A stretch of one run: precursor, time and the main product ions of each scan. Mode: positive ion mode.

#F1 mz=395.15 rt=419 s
289.131 [3],
331.186 [4],
333.180 [6],
335.203 [4],
341.204 [3],
349.096 [11],
350.039 [3],
351.185 [18],
352.163 [3],
359.169 [11],
363.166 [4],
364.017 [3],
367.188 [3],
376.234 [7],
377.191 [100],
378.096 [15]

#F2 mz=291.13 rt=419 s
202.070 [4],
216.061 [4],
217.108 [5],
229.124 [5],
230.146 [5],
231.043 [8],
232.038 [4],
244.088 [5],
245.109 [17],
246.134 [10],
247.117 [30],
248.086 [4],
255.076 [4],
256.227 [4],
259.153 [4],
263.225 [3],
272.124 [29],
273.082 [100],
274.098 [32],
281.914 [8]

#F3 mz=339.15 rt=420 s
205.100 [7],
275.174 [5],
277.164 [9],
279.088 [4],
293.088 [12],
294.037 [5],
295.141 [13],
296.186 [3],
302.990 [10],
307.142 [7],
311.306 [5],
320.280 [7],
321.086 [100],
322.083 [19]

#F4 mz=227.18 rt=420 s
111.128 [3],
113.926 [95],
124.053 [3],
152.171 [6],
153.039 [4],
156.960 [3],
163.142 [3],
166.123 [3],
166.981 [8],
167.976 [11],
181.051 [10],
182.022 [4],
183.000 [9],
185.103 [6],
191.177 [5],
195.116 [5],
198.900 [3],
209.115 [100],
210.040 [22]

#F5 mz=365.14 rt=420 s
261.136 [3],
277.202 [5],
291.266 [3],
302.239 [7],
303.212 [11],
304.057 [8],
305.167 [7],
306.135 [6],
318.252 [6],
319.167 [18],
320.142 [15],
321.189 [15],
322.157 [5],
329.072 [12],
333.066 [5],
335.268 [3],
336.232 [4],
337.205 [4],
346.162 [51],
347.106 [100],
348.057 [23]

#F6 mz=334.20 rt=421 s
230.154 [5],
244.140 [7],
246.172 [3],
248.046 [5],
260.092 [6],
270.178 [4],
272.217 [8],
274.108 [8],
275.093 [4],
278.232 [4],
288.213 [18],
289.098 [5],
290.213 [24],
291.134 [3],
297.971 [11],
298.988 [6],
305.201 [5],
306.136 [5],
316.125 [100],
317.086 [26]

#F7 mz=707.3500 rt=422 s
363.319 [5],
367.274 [5],
390.115 [5],
575.093 [6],
581.186 [5],
601.145 [5],
602.386 [6],
618.737 [5],
627.384 [6],
635.272 [6],
639.181 [7],
645.106 [8],
653.249 [8],
663.199 [30],
664.086 [8],
670.942 [25],
671.993 [14],
679.142 [8],
688.588 [8],
689.150 [100],
690.204 [19],
699.365 [5]

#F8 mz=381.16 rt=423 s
319.178 [7],
321.244 [6],
322.142 [3],
335.115 [18],
336.124 [3],
337.153 [14],
345.041 [14],
346.114 [4],
349.076 [4],
353.270 [5],
363.032 [100],
364.077 [22],
371.964 [4]

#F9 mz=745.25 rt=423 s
470.855 [6],
487.346 [7],
493.163 [4],
604.174 [6],
611.409 [6],
676.883 [5],
682.624 [5],
683.299 [9],
687.339 [5],
688.460 [5],
691.168 [13],
695.195 [7],
698.803 [4],
700.978 [9],
708.641 [12],
709.171 [7],
713.630 [5],
723.169 [5],
726.204 [12],
727.165 [100],
728.233 [20],
735.742 [5]

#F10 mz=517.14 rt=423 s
313.123 [3],
387.234 [3],
435.292 [3],
437.251 [3],
452.843 [5],
454.187 [9],
455.128 [8],
457.009 [4],
471.040 [8],
472.291 [8],
473.146 [17],
474.283 [3],
480.489 [5],
481.186 [13],
482.185 [5],
485.053 [4],
486.727 [4],
498.174 [19],
499.102 [100],
500.039 [26]

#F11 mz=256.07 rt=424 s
87.971 [100],
88.861 [15],
101.965 [16],
115.952 [16],
129.899 [30],
130.938 [10],
131.908 [9],
148.006 [34],
149.042 [10],
149.988 [78],
161.954 [32],
163.031 [15],
163.918 [27],
170.032 [12],
172.007 [8],
179.852 [17],
180.924 [15],
181.949 [87],
222.023 [22],
223.024 [10],
237.037 [23],
237.981 [55]

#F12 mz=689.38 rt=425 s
524.519 [8],
589.060 [6],
590.087 [5],
625.172 [8],
627.248 [18],
635.108 [6],
636.111 [4],
643.208 [8],
644.102 [6],
645.455 [10],
646.325 [4],
647.194 [5],
649.524 [6],
652.931 [11],
653.693 [5],
657.352 [4],
658.461 [7],
661.077 [9],
666.422 [7],
671.134 [100],
672.092 [39],
680.242 [8]

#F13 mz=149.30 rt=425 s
73.900 [9],
86.051 [5],
88.109 [4],
114.959 [18],
121.016 [37],
130.948 [100],
132.077 [23],
138.110 [5]

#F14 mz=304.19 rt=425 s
97.020 [5],
171.049 [7],
190.060 [5],
202.211 [5],
206.120 [15],
230.216 [5],
240.082 [5],
242.178 [10],
243.246 [4],
244.168 [15],
245.076 [10],
258.099 [20],
259.172 [9],
260.127 [21],
261.023 [6],
262.228 [4],
268.095 [6],
272.037 [8],
276.111 [8],
285.128 [4],
286.097 [100],
287.098 [34]

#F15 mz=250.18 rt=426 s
155.981 [31],
178.058 [4],
190.100 [7],
204.027 [16],
205.136 [4],
206.072 [9],
206.991 [4],
208.068 [9],
220.184 [6],
222.155 [6],
232.052 [100],
233.037 [20]

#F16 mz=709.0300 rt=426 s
413.088 [5],
485.142 [5],
627.412 [6],
628.487 [6],
633.367 [5],
637.124 [7],
637.720 [6],
647.260 [13],
647.891 [6],
655.004 [9],
655.960 [7],
663.246 [7],
664.231 [18],
664.980 [14],
672.086 [10],
672.772 [5],
673.273 [5],
676.262 [5],
682.857 [9],
690.131 [78],
691.226 [100],
692.139 [18]

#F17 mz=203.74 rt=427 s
92.972 [5],
125.919 [17],
129.968 [25],
135.004 [11],
138.138 [3],
144.093 [4],
147.094 [5],
156.906 [4],
158.008 [5],
158.969 [5],
160.896 [5],
162.158 [7],
167.906 [12],
169.042 [19],
170.953 [3],
171.965 [7],
174.950 [18],
176.039 [13],
185.025 [24],
186.026 [100],
187.021 [12],
189.052 [5]

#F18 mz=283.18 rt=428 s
88.902 [32],
132.939 [75],
176.934 [52],
195.058 [15],
209.093 [4],
210.149 [3],
211.260 [4],
221.154 [8],
222.049 [5],
223.217 [5],
224.055 [6],
225.023 [5],
237.163 [11],
238.072 [7],
239.064 [20],
241.095 [5],
247.167 [4],
251.141 [3],
254.969 [7],
264.082 [10],
265.144 [100],
266.086 [20]

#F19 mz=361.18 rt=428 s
272.081 [7],
288.124 [7],
297.153 [6],
298.098 [8],
299.174 [8],
300.218 [8],
301.150 [7],
302.278 [8],
315.062 [14],
316.228 [12],
317.167 [16],
318.186 [8],
325.010 [12],
325.999 [8],
328.940 [7],
330.081 [6],
333.148 [5],
334.265 [7],
342.168 [36],
343.121 [100],
344.093 [52],
352.250 [9]

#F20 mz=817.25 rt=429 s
392.982 [5],
423.899 [4],
426.007 [8],
473.053 [5],
552.270 [8],
581.827 [13],
622.176 [5],
631.605 [5],
638.581 [5],
656.168 [4],
707.325 [8],
717.968 [4],
718.975 [4],
737.155 [5],
742.290 [11],
755.225 [10],
763.210 [11],
773.148 [17],
781.137 [15],
795.146 [10],
799.035 [100],
800.130 [11]

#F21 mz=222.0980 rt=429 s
87.887 [8],
98.016 [15],
115.968 [38],
129.970 [44],
144.032 [13],
147.990 [27],
204.073 [100]

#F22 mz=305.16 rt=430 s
206.149 [12],
207.069 [4],
216.101 [4],
227.202 [4],
232.094 [5],
241.034 [4],
243.137 [6],
244.033 [6],
245.075 [6],
247.067 [4],
258.229 [6],
259.185 [13],
260.124 [12],
261.141 [23],
262.137 [4],
269.076 [10],
273.149 [6],
276.152 [4],
277.160 [9],
286.095 [24],
287.048 [100],
288.062 [26]

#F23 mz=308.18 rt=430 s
161.961 [3],
178.127 [8],
208.134 [4],
220.014 [4],
234.148 [5],
244.172 [7],
245.147 [5],
246.134 [7],
247.208 [6],
248.153 [13],
249.029 [4],
250.264 [5],
262.153 [22],
263.122 [8],
264.147 [17],
272.116 [9],
273.065 [4],
276.100 [4],
280.135 [5],
289.177 [16],
290.092 [100],
291.154 [21]

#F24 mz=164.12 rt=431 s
85.958 [19],
107.942 [5],
121.960 [5],
128.040 [100]

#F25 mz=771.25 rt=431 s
399.170 [4],
523.725 [4],
597.213 [8],
667.459 [5],
673.073 [7],
706.993 [5],
709.154 [6],
711.185 [4],
712.482 [5],
717.101 [5],
717.879 [4],
721.255 [4],
725.147 [8],
726.637 [6],
727.298 [13],
735.087 [10],
748.740 [5],
752.565 [19],
753.079 [100],
753.757 [9],
754.312 [6],
761.736 [6]

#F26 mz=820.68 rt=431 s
314.335 [11],
350.980 [12],
362.176 [8],
438.179 [9],
455.232 [9],
514.885 [11],
557.945 [10],
645.184 [9],
699.052 [16],
705.529 [15],
716.500 [11],
740.180 [17],
756.271 [8],
772.489 [11],
776.414 [36],
784.035 [40],
784.870 [15],
798.345 [18],
802.088 [100],
803.270 [56],
808.902 [13],
811.476 [10]

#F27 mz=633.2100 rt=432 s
417.170 [4],
526.973 [6],
535.256 [7],
536.112 [3],
545.180 [4],
571.174 [4],
579.040 [5],
588.241 [8],
589.166 [16],
597.212 [19],
597.918 [6],
602.225 [4],
614.258 [4],
615.028 [100],
616.072 [30],
617.760 [3],
624.111 [5]

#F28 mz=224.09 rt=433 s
87.955 [9],
88.875 [3],
97.989 [18],
99.002 [7],
116.023 [43],
117.033 [19],
129.981 [34],
130.980 [24],
131.971 [21],
143.970 [8],
145.035 [8],
145.986 [7],
147.990 [17],
148.977 [14],
150.023 [15],
205.089 [86],
206.003 [100]

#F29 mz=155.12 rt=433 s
72.921 [100],
92.918 [10],
94.912 [63],
96.937 [39],
98.931 [18],
108.956 [26],
110.047 [4],
111.020 [7],
112.972 [9],
113.925 [6],
118.999 [6],
124.943 [3],
126.939 [8],
137.016 [54],
138.006 [3]

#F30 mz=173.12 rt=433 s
95.016 [3],
131.926 [50],
145.103 [10],
155.005 [100],
156.027 [5]

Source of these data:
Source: Ircinia campana
Mass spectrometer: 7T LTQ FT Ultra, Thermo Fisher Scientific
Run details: setting: near-shore hard bottom reef; material: seawater dissolved organic matter extract; method: reverse phase LC, positive ESI, FT-ICR; treatment: exhalent seawater
Data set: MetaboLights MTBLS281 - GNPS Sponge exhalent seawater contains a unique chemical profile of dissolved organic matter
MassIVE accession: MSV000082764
